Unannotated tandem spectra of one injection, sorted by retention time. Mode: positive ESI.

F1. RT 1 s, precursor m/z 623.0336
269.9364:45 274.9323:50 287.9458:52 289.9436:72 290.9304:55 331.9536:136 333.9492:48 351.9575:95 353.9532:45 373.9604:61 393.9689:206 395.9695:48 413.9744:114 415.9704:164 455.9872:200 457.9817:78 475.9975:242 477.9873:394 540.0052:944 541.0122:147 558.0191:344 623.0333:999

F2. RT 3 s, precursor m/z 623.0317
125.9902:50 269.9380:56 289.9397:70 291.9400:54 329.9587:57 331.9515:103 333.9500:52 351.9604:105 353.9542:50 373.9662:58 393.9682:221 413.9742:191 415.9697:121 455.9848:207 457.9842:56 475.9883:193 477.9890:393 478.9793:54 540.0057:999 541.0060:101 558.0153:343 623.0312:983

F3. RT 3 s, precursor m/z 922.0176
433.9236:26 789.9995:57 922.0203:999

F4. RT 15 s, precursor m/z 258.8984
98.9829:182 104.1058:825 105.1094:107 118.0860:24 124.9592:37 124.9992:720 126.0047:29 140.0678:258 141.0697:18 143.0082:22 144.0130:17 144.1140:31 166.0617:44 182.0903:25 184.0119:20 184.0734:999 185.0791:100 198.9768:50 199.0266:23 210.1084:18 228.1252:52 240.0923:24

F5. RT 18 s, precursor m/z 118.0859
110.0631:207 118.0854:999

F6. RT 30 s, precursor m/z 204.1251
96.0466:523 97.0305:404 97.0673:472 100.9816:285 127.0826:440 131.0725:285 133.1319:404 140.0887:424 142.0510:611 142.0873:341 144.0677:317 146.0928:456 158.1232:583 160.0762:305 160.1093:999 161.1160:444 170.1209:789 176.1056:285 188.9250:293 191.0971:666 194.0452:290 202.0662:337

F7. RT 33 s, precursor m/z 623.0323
269.9377:85 287.9503:53 289.9413:79 291.9398:65 311.9494:47 329.9565:50 331.9488:132 351.9618:96 353.9531:47 393.9702:242 395.9689:58 413.9763:168 415.9699:155 455.9849:224 457.9849:66 475.9942:246 477.9877:404 478.9881:80 540.0063:999 541.0104:89 558.0190:299 623.0311:940

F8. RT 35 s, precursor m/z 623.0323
125.9925:47 289.9480:88 290.9278:49 329.9550:51 331.9509:94 333.9500:76 351.9600:85 371.9722:53 373.9613:55 391.9798:47 393.9724:270 413.9761:199 415.9733:169 455.9808:149 457.9830:60 475.9944:249 477.9890:428 478.9847:63 540.0059:999 541.0108:134 558.0142:313 623.0308:807

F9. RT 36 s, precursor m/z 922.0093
104.1050:129 221.0187:44 222.0202:82 258.1019:125 259.0863:47 280.0437:44 280.0944:123 296.0049:46 296.0622:127 353.9962:44 355.1102:44 922.0138:999

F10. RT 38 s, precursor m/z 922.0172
104.1080:93 206.0390:54 222.0124:72 236.9965:84 241.9833:49 258.1112:121 280.0955:251 296.0632:222 298.0543:58 304.0982:46 565.1949:46 789.9529:62 789.9926:53 922.0125:999

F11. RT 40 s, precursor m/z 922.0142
104.1088:72 258.0778:58 258.1189:81 260.1330:57 280.0560:49 280.0938:195 286.0903:47 296.0662:131 297.0665:78 912.9689:50 922.0120:999

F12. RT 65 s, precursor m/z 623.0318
269.9374:49 289.9431:94 290.9247:46 291.9365:52 331.9533:129 351.9635:98 353.9505:58 373.9649:57 393.9726:223 395.9667:60 413.9778:165 415.9712:158 455.9861:247 457.9833:77 475.9944:214 477.9900:415 478.9891:42 540.0061:999 541.0106:102 558.0181:381 559.0280:45 623.0335:874

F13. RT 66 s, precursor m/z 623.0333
287.9446:57 289.9394:66 290.9276:52 329.9568:51 331.9519:116 333.9502:49 351.9563:83 353.9578:60 373.9611:56 393.9707:258 413.9770:206 415.9715:152 455.9854:224 457.9835:89 475.9913:255 477.9879:413 478.9864:64 540.0062:999 541.0054:127 558.0168:330 559.0176:61 623.0320:961

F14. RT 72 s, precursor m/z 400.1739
98.9761:62 104.1080:146 107.0807:60 112.0500:67 124.9943:77 169.1402:59 184.0727:999 185.0787:136 217.1100:89 227.1315:63 247.0863:65 268.1321:76 293.0695:59 307.9734:59 339.2167:72 353.1943:64 358.1187:63 359.2398:78 382.1687:101 383.1615:87 398.1905:74 400.1752:138

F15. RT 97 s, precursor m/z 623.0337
287.9487:43 289.9430:75 331.9535:99 351.9579:90 353.9540:44 373.9603:41 393.9677:201 395.9640:46 413.9772:130 415.9735:137 416.9577:44 455.9878:208 457.9805:66 475.9917:208 476.9935:41 477.9875:373 478.9810:70 540.0065:999 541.0092:115 558.0198:335 559.0122:43 623.0306:837

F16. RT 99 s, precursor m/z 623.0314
269.9350:53 287.9458:48 289.9457:80 331.9517:118 349.9644:44 351.9585:91 353.9523:49 373.9645:45 393.9689:233 395.9641:42 411.9788:47 413.9766:147 415.9698:134 455.9866:170 457.9802:72 475.9956:218 477.9879:399 478.9877:52 540.0050:999 541.0104:137 558.0204:323 623.0317:919

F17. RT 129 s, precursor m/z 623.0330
125.9898:45 289.9423:85 329.9574:46 331.9528:127 351.9582:105 352.9502:50 353.9543:51 373.9626:50 391.9770:44 393.9688:236 395.9642:48 413.9763:152 415.9731:154 455.9835:184 457.9835:76 475.9918:284 477.9907:404 478.9902:51 540.0065:999 541.0110:129 558.0174:364 623.0315:917

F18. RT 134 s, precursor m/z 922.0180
105.1137:24 677.9799:29 718.8527:24 789.9990:63 922.0183:999

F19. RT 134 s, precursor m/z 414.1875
104.1030:96 106.0669:46 123.1010:48 125.0013:124 175.0960:54 184.0437:197 184.0716:999 185.0828:57 188.0746:54 257.0828:43 396.1691:53 414.1816:127

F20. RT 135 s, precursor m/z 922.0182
104.1072:43 188.1460:33 288.0751:32 466.9077:31 476.0437:40 677.9666:45 789.9832:43 790.0401:37 922.0106:999

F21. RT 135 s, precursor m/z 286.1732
123.0825:160 136.0778:120 172.0845:77 176.1202:78 180.0940:69 181.0899:99 182.0977:85 195.0769:87 198.1016:80 200.1154:68 211.1024:156 212.0986:78 212.1597:110 218.1333:84 228.1196:75 236.1344:101 254.0657:93 254.1502:999 255.1509:120 256.1521:84 256.1704:167 268.1695:85

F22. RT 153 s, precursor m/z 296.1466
95.0805:83 117.0837:57 124.0374:999 125.0408:128 126.0620:52 131.1310:62 137.0456:81 151.0802:58 173.0568:49 175.0334:76 192.1178:59 197.0591:49 206.1300:55 219.1101:57 220.0881:51 224.1159:49 231.1175:55 232.1290:69 243.0564:62 251.1854:52 260.0316:70 276.1780:82

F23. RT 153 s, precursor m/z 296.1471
95.0454:65 120.0814:48 123.0802:45 124.0395:999 125.0383:102 125.0689:74 135.1089:50 137.0467:183 150.0888:51 170.1186:72 179.0933:66 180.1121:55 190.1122:72 196.1363:55 205.1400:50 210.0879:54 232.1163:47 248.0812:49 276.1415:52 280.0919:56 293.2039:50 294.1042:54

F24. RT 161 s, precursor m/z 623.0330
287.9478:52 289.9407:76 290.9258:61 292.9253:53 311.9471:58 331.9520:145 333.9475:51 351.9567:103 353.9548:61 393.9704:245 395.9652:51 413.9720:135 415.9738:143 455.9875:211 457.9802:51 475.9927:215 477.9865:356 478.9903:62 540.0056:999 541.0067:137 558.0161:354 623.0302:834

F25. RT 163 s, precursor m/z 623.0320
269.9366:47 287.9456:58 289.9458:69 311.9451:42 329.9553:42 331.9537:112 351.9564:74 353.9522:58 373.9647:40 393.9715:264 411.9871:39 413.9789:165 415.9695:143 455.9854:234 457.9836:83 475.9931:213 477.9883:412 478.9786:67 540.0042:999 541.0051:111 558.0192:362 623.0307:839

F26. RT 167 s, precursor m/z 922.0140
167.1304:43 184.0821:69 210.1466:55 290.0910:42 294.0996:42 336.1422:45 338.1470:43 376.1155:44 424.0781:42 466.1383:62 529.0869:42 577.1776:44 597.6084:46 629.5745:48 677.9491:44 790.0018:84 817.2565:43 827.8579:47 922.0062:999

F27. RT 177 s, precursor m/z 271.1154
135.0824:87 137.0962:81 138.1062:76 156.1052:123 166.1047:76 170.1211:170 177.1010:89 184.0730:77 211.1405:107 212.1622:83 215.1298:82 220.1452:85 225.1456:72 231.0441:135 238.1537:234 240.1300:127 240.1709:999 241.1647:156 247.0271:80 252.1624:126 265.0329:74 269.1899:172

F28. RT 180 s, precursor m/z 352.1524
109.0560:40 109.1021:35 136.0771:116 138.0901:34 140.0781:38 150.0684:85 150.0923:60 152.1462:74 153.0352:37 178.0985:60 178.1221:215 180.0637:39 180.1390:999 181.1354:75 184.0694:56 196.1370:41 198.1162:34 215.0490:35 256.0722:36 257.1057:34 262.1447:34 350.1799:78

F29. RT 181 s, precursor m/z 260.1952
100.0500:390 109.1005:303 112.1068:590 119.0506:233 125.0015:425 134.0729:268 137.0932:350 139.1138:336 147.1037:301 154.1259:761 158.0827:390 158.1199:324 160.1099:249 168.1521:341 184.0707:400 186.1478:837 187.1291:470 200.1696:282 204.1493:371 226.1460:376 242.1921:226 260.1975:999

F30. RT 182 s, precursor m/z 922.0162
104.1086:73 105.1107:47 129.0386:50 245.1533:42 372.1720:52 406.0978:41 440.1930:41 482.2176:42 538.1074:41 566.0809:58 920.4412:43 922.0180:999

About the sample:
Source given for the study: animalia
Mass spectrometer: maXis
Preparation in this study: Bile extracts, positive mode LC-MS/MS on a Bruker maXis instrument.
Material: bile
Method: positive mode LC-MS/MS, maXis
Data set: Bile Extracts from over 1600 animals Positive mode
